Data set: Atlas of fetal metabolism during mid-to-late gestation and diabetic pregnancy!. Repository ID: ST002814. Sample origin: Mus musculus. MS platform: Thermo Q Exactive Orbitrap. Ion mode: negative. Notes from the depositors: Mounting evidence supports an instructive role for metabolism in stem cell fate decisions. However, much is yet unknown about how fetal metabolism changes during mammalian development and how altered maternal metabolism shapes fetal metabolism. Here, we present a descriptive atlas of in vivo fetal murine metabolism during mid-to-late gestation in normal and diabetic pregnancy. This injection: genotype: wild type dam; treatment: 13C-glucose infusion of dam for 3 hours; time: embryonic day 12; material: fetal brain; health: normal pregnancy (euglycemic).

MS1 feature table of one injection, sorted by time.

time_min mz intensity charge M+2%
1.77 198.184 2.1e5 - -
1.77 163.111 2.1e5 - -
1.77 196.132 2.0e5 - -
1.77 332.233 1.7e5 - -
1.77 187.132 1.6e5 - -
1.77 184.132 1.5e5 - -
1.77 166.038 1.3e5 - -
1.77 462.295 1.1e5 - -
1.77 306.205 1.1e5 - -
1.82 465.141 2.0e5 - -
1.82 285.204 1.8e5 - -
1.82 393.274 1.7e5 - -
1.82 208.132 1.7e5 - -
1.82 155.069 1.5e5 - -
1.82 182.116 1.5e5 - -
1.82 554.304 1.5e5 - -
1.82 409.232 1.4e5 - -
1.82 342.226 1.4e5 - -
1.82 99.043 1.3e5 - -
1.82 343.188 1.0e5 - -
1.82 544.301 1.0e5 - -
1.82 198.148 8.8e4 - -
1.82 238.106 8.4e4 - -
1.87 415.137 2.1e5 - -
1.87 255.115 2.0e5 - -
1.87 580.321 1.8e5 - -
1.87 307.210 1.6e5 - -
1.87 224.127 1.1e5 - -
1.87 213.111 9.4e4 - -
1.87 814.518 8.7e4 - -
1.87 200.091 8.7e4 - -
1.91 127.074 2.1e5 - -
1.91 344.241 2.0e5 - -
1.91 173.116 2.0e5 - -
1.91 145.085 1.5e5 - -
1.91 481.243 1.5e5 2 -
1.91 145.121 1.2e5 - -
1.91 287.141 1.1e5 - -
1.91 468.235 1.0e5 - -
1.91 198.111 8.3e4 - -
